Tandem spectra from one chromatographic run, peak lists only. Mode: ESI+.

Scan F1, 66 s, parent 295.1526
186.071 11
182.062 5
166.064 29
165.034 10
164.069 4
144.058 9
136.051 27
121.058 10
120.054 100
116.043 4
110.043 9
102.029 5
86.065 21
84.015 21

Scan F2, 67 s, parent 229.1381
132.079 4
117.047 4
116.044 100
86.067 54
72.049 43
70.033 32

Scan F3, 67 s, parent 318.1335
182.040 12
171.071 23
170.038 7
157.038 5
156.059 13
154.042 12
145.060 10
144.057 100
130.024 4
129.042 3

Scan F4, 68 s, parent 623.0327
623.031 100
558.014 25
541.006 9
540.003 87
477.984 29
475.991 16
457.979 6
455.983 14
415.966 11
413.969 10
395.958 4
393.964 17
331.945 8
289.931 5

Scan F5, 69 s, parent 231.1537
132.078 8
127.007 5
117.048 3
116.044 71
87.070 4
86.066 47
72.049 100
70.033 27

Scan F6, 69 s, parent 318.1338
182.040 10
172.074 4
171.070 26
170.038 7
157.037 3
156.058 13
154.042 12
145.060 10
144.057 100
130.041 3
130.026 4
129.042 3

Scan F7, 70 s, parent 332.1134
315.088 3
182.041 13
173.071 4
171.070 20
171.018 3
170.038 6
156.058 12
154.042 11
145.059 9
144.057 100
143.049 3
143.021 9
129.045 4
116.043 4

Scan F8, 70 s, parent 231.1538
132.077 6
127.007 4
116.044 41
86.067 30
72.049 100
70.033 15

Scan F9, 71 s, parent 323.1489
305.141 3
276.109 6
185.087 6
174.054 3
173.087 10
156.060 5
145.061 10
144.057 100

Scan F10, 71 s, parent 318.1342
182.041 14
172.074 5
171.071 36
170.039 8
157.038 6
156.056 13
154.043 10
145.059 9
144.057 100

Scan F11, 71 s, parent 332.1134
315.087 4
182.040 12
171.070 22
170.038 6
156.058 5
154.043 8
145.060 8
144.057 100
143.021 8
102.027 3

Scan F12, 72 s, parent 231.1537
132.077 7
117.049 5
116.044 26
86.067 28
72.049 100
70.033 12

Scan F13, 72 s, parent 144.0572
144.057 100
142.042 17
129.031 6
128.025 16
127.029 12
126.020 3
118.040 4
117.033 45
116.032 12
115.028 63
103.026 5
91.025 21
89.009 7
77.008 4

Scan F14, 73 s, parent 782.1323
622.028 19
161.085 21
145.060 13
144.057 100

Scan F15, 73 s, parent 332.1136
182.040 7
171.071 16
171.016 5
170.039 9
156.056 7
154.042 7
145.060 13
144.057 100
143.021 4
130.039 4
86.067 3
84.016 4

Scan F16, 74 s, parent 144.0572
144.057 100
142.041 16
129.028 5
128.025 13
127.029 16
118.039 6
117.033 45
116.033 17
115.028 73
103.026 5
91.025 30
90.017 8
89.009 6
77.007 5

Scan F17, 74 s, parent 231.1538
132.076 4
116.044 26
86.066 39
72.049 100
70.033 10

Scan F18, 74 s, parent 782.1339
622.030 19
161.085 18
145.060 13
144.057 100

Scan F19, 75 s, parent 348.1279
304.134 22
261.057 7
245.059 98
217.064 13
188.087 7
186.078 6
185.078 100
183.071 22
144.056 40
136.035 10
127.006 24
125.999 51
119.022 23
91.024 19

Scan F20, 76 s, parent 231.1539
188.102 4
149.073 3
128.010 5
127.010 8
123.056 3
116.043 73
110.043 3
105.042 4
99.994 4
86.067 34
72.049 100
70.033 12

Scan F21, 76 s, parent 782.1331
622.029 18
161.086 19
145.060 12
144.057 100

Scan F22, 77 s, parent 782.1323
622.029 19
161.085 18
145.060 11
144.057 100

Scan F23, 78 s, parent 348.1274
304.134 20
261.053 7
246.062 7
245.059 68
217.060 9
186.081 11
185.078 100
183.073 16
144.057 31
141.996 7
127.007 35
125.999 51
119.023 15
91.024 13

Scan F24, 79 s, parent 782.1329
622.028 18
162.089 3
161.085 18
145.060 12
144.057 100

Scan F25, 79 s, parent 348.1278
304.136 15
246.063 6
245.058 78
227.047 5
217.064 11
186.081 5
185.078 100
184.077 10
183.072 19
144.058 23
127.007 17
125.999 36
119.022 26
91.025 15

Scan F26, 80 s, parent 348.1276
304.135 24
261.054 8
246.062 8
245.058 80
217.061 11
186.082 9
185.078 100
184.076 8
183.071 17
144.057 24
127.006 20
125.999 50
119.023 23
91.025 22

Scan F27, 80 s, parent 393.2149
355.176 40
339.179 22
310.173 17
309.169 84
307.153 51
230.122 100
216.104 64
212.111 34
210.095 18
198.092 23
182.098 28
180.082 18
164.085 24
150.068 45

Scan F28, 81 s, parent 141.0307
141.031 4
129.029 4
128.025 16
127.029 18
118.039 4
117.033 56
116.033 21
115.028 100
105.019 4
104.023 4
103.028 5
91.025 17
90.018 7
77.008 7

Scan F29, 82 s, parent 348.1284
304.136 15
261.054 6
246.062 7
245.059 66
217.060 7
186.079 7
185.078 100
184.076 6
183.071 22
144.056 19
127.006 21
125.999 49
119.023 26
91.025 25

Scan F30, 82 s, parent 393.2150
357.192 15
355.176 26
339.181 13
309.169 51
307.154 44
231.123 13
230.122 100
216.106 61
212.110 23
210.094 12
198.092 24
180.079 15
164.085 16
150.068 30

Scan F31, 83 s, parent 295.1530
203.014 5
202.071 6
185.074 6
165.032 12
144.057 9
137.055 7
136.051 100
132.058 11
123.016 5
120.055 6
119.023 28
91.026 20
86.067 20
84.048 5

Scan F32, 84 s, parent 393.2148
357.192 12
355.175 21
339.179 12
310.170 10
309.168 54
307.153 26
231.125 15
230.121 100
216.106 45
212.110 20
210.096 10
198.094 12
164.085 18
150.069 29

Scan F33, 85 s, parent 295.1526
137.055 8
136.051 100
120.056 3
119.023 22
91.024 20
86.067 5

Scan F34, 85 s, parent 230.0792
207.005 6
188.100 7
147.020 6
144.055 6
128.929 5
128.010 6
127.007 100
116.044 19
99.994 10
98.947 5
91.025 5

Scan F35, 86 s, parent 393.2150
355.178 21
339.182 11
309.169 54
307.154 32
231.126 12
230.122 100
229.136 12
216.105 41
212.110 24
210.094 9
198.091 15
182.095 11
164.084 10
150.069 31

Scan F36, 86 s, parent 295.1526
137.054 4
136.051 100
119.023 18
91.025 16
86.067 4

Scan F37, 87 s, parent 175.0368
173.085 11
159.065 15
158.062 100
157.055 18
144.057 34
143.039 8
143.003 7
131.044 17
130.041 66
129.042 8
127.007 46
115.028 12
99.994 15
91.024 63

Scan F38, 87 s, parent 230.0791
183.064 5
161.089 5
160.994 6
143.006 13
142.055 5
140.962 5
127.007 100
99.991 6
94.027 9
90.918 5
86.068 5
85.976 6
70.031 6
69.024 6

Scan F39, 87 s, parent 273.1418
273.143 21
271.094 70
213.105 35
199.068 100
174.066 59
169.084 18
168.081 62
167.097 45
156.058 25
140.103 12
139.099 58
128.057 23
114.030 11
86.030 33

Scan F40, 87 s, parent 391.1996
373.187 9
357.191 14
355.176 21
309.171 26
307.151 22
231.124 13
230.122 100
216.105 18
212.110 14
198.093 9
164.084 11
150.067 22
116.044 10
86.066 8

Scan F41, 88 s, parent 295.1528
137.055 6
136.051 100
119.023 15
91.025 14

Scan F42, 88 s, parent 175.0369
173.085 20
159.065 18
158.062 96
157.053 46
146.071 23
144.057 58
143.049 17
132.052 12
131.046 31
130.040 100
127.008 56
119.024 10
117.042 9
91.025 77

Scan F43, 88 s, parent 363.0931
301.086 5
300.096 6
299.091 100
281.079 25
267.116 3
185.078 5
172.037 3
171.069 4
171.035 47
170.057 6
170.026 8
144.057 8
120.054 4
86.066 4

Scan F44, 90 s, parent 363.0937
301.087 6
300.095 9
299.092 100
281.079 16
267.119 5
172.037 4
171.034 55
170.058 5
170.027 5
144.055 5
136.051 3
86.066 5

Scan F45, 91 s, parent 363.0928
301.089 9
300.095 10
299.091 100
281.080 29
267.117 4
196.075 3
172.041 6
171.036 52
170.028 13
144.056 6

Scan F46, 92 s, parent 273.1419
273.142 26
271.092 38
213.107 44
199.067 44
174.066 100
168.081 94
167.097 89
165.082 17
156.055 15
144.059 18
140.083 19
139.098 69
128.056 31
86.031 46

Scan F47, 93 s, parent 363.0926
301.088 4
300.094 8
299.091 100
282.083 3
281.078 21
171.035 65
170.054 3
170.026 7
144.057 3

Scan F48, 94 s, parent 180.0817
178.115 3
121.059 7
121.038 10
120.054 100
115.027 7
104.030 8
103.027 40
93.041 5
91.024 10
77.008 6

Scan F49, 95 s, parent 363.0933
301.095 5
300.096 10
299.091 100
281.079 26
185.079 5
171.035 56
170.028 10
144.057 5

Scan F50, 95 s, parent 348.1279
304.135 23
246.058 7
245.058 70
217.063 13
186.081 8
185.078 100
183.072 18
144.057 55
130.024 7
127.008 13
125.999 43
120.054 7
119.023 28
91.026 15

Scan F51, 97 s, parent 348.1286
304.134 22
245.059 84
217.063 16
186.079 8
185.078 100
183.071 18
171.071 16
145.061 10
144.057 84
139.027 9
127.007 23
126.000 54
119.023 27
91.024 20

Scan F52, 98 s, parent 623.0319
623.031 100
558.013 24
541.006 11
540.003 86
477.986 30
475.988 16
457.977 5
455.980 15
415.967 9
413.970 10
393.962 14
353.945 5
331.943 6
289.930 5

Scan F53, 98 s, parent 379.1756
245.061 6
188.072 5
177.070 5
169.112 5
144.056 8
136.037 27
131.028 5
129.079 11
127.007 5
116.042 5
113.063 6
112.060 100
71.035 6
70.033 72

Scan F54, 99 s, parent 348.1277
304.135 18
261.053 9
246.061 9
245.059 88
217.063 13
185.078 100
183.071 11
171.070 10
144.057 96
130.024 12
127.007 21
125.998 55
119.024 20
91.025 20

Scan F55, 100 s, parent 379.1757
377.118 4
268.091 8
234.101 5
188.074 8
170.076 5
144.058 6
136.037 36
120.054 5
116.045 6
112.060 100
84.052 4
72.049 6
71.034 5
70.033 82

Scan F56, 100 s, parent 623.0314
623.031 100
558.014 26
541.007 10
540.003 92
477.984 30
475.990 16
457.980 6
455.982 18
415.967 9
413.971 10
393.963 16
351.950 7
331.943 9
289.929 5

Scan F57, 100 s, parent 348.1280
304.135 22
245.058 75
217.063 14
186.079 10
185.078 97
185.037 10
183.072 25
182.041 12
171.070 13
144.057 100
127.007 26
125.999 60
119.024 26
91.025 23

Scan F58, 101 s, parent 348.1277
304.134 27
261.055 12
246.063 12
245.059 90
217.061 16
185.078 100
184.076 11
183.071 22
171.070 13
144.057 75
127.006 28
126.000 54
119.023 28
91.025 25

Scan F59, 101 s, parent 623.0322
623.031 100
558.015 25
541.005 8
540.003 82
477.984 31
475.988 15
457.978 4
455.981 14
415.965 11
413.967 10
393.962 17
351.950 6
331.942 7
289.930 5

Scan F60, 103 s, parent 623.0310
623.031 100
558.015 25
541.007 9
540.003 81
477.985 28
475.988 14
457.976 5
455.983 15
415.966 13
413.971 10
393.962 18
351.950 6
331.945 8
289.930 5

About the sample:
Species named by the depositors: Several mushrooms species
Instrument: impact HD
Run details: setting: wild collected, mushroom festival, rural; material: mushroom fruiting body tissue; extract: methanol
Project: Mount Pisgah Mushrooms 2019 Samples
